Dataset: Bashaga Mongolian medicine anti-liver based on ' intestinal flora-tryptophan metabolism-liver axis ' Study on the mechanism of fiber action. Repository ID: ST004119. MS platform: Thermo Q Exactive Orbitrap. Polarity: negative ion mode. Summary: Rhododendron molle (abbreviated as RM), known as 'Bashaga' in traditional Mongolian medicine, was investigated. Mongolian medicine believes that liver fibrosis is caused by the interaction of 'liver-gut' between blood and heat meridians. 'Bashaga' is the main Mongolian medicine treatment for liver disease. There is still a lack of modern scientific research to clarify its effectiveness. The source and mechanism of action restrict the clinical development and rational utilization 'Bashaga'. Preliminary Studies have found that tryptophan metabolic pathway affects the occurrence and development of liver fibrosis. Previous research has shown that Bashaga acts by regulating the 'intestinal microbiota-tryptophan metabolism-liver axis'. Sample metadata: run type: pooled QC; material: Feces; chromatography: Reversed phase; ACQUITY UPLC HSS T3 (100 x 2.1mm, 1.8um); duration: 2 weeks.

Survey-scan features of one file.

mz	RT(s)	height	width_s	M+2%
543.263	236	1.6e5	47	-
393.265	236	1.6e5	19	-
565.248	236	1.4e5	9	-
519.316	236	1.2e5	26	-
387.203	236	1.1e5	24	-
373.260	238	6.2e5	37	-
486.271	238	4.6e5	9	-
459.252	238	3.7e5	6	-
433.259	238	3.5e5	19	-
403.249	238	3.3e5	43	-
491.263	238	3.3e5	11	-
393.228	238	3.0e5	49	-
213.113	238	2.5e5	13	-
329.197	238	1.7e5	47	-
360.146	238	1.6e5	9	-
465.286	238	1.6e5	22	-
401.233	238	1.5e5	11	-
539.269	238	1.4e5	45	-
421.226	238	1.2e5	9	-
399.148	238	1.1e5	11	-
345.171	238	1.0e5	9	-
451.235	238	7.1e4	13	-
535.328	240	5.1e5	17	-
419.244	240	4.7e5	32	-
611.345	240	3.5e5	13	-
435.275	240	3.2e5	13	-
477.286	240	3.0e5	39	-
491.302	240	2.9e5	47	-
466.266	240	2.9e5	11	-
449.254	240	2.8e5	17	-
445.329	240	2.5e5	6	-
613.229	240	2.2e5	11	-
583.219	240	2.1e5	9	-
599.250	240	1.5e5	9	-
481.280	240	1.2e5	26	-
541.284	240	1.0e5	37	-
603.282	240	9.6e4	9	-
585.309	240	9.2e4	56	-
537.253	240	9.2e4	6	-
176.836	240	7.1e4	22	-
347.151	243	3.3e5	22	-
523.327	243	3.2e5	43	-
273.077	243	2.6e5	11	-
429.195	243	2.4e5	6	-
467.232	243	2.4e5	9	-
464.219	243	2.2e5	9	-
551.359	243	2.0e5	22	-
307.155	243	1.3e5	17	-
415.234	243	1.3e5	37	-
425.255	243	1.1e5	24	-
352.221	243	6.7e4	11	-
279.160	245	4.8e5	9	-
473.327	245	4.5e5	9	-
293.140	245	3.2e5	13	-
555.300	245	2.9e5	13	-
501.285	245	1.8e5	19	-
342.200	245	1.3e5	34	-
181.123	245	1.1e5	9	-
300.190	245	8.2e4	9	-
394.232	245	8.0e4	32	-
404.252	245	7.4e4	58	-
425.302	247	5.1e5	11	-
517.099	247	4.8e5	9	-
553.339	247	4.7e5	11	-
429.333	247	4.4e5	9	-
361.286	247	3.9e5	9	-
553.320	247	3.0e5	9	-
443.257	247	2.1e5	11	-
311.187	247	1.3e5	37	-
379.297	247	1.2e5	9	-
283.192	247	1.1e5	24	-
371.153	247	1.0e5	15	-
111.019	247	6.5e4	15	-
396.248	247	5.2e4	19	-
503.338	249	3.6e5	11	-
813.463	249	2.4e5	9	-
316.117	249	2.2e5	17	-
609.329	249	1.4e5	13	-
349.169	249	1.2e5	21	-
525.140	249	9.6e4	9	-
354.237	249	7.4e4	43	-
269.046	251	4.5e5	7	-
355.249	251	3.9e5	13	-
343.119	251	3.7e5	19	-
347.186	251	3.2e5	9	-
497.349	251	2.6e5	13	-
503.232	251	2.2e5	9	-
242.176	251	1.8e5	11	-
533.312	251	1.6e5	41	-
413.124	251	1.4e5	9	-
331.155	251	1.1e5	9	-
455.266	251	9.2e4	22	-
525.252	251	8.1e4	22	-
158.978	251	4.4e4	17	-
293.107	253	5.8e5	13	-
464.301	253	4.0e5	9	-
461.291	253	3.3e5	30	-
177.055	253	2.6e5	9	-
493.317	253	2.5e5	67	-
445.114	253	1.9e5	9	-
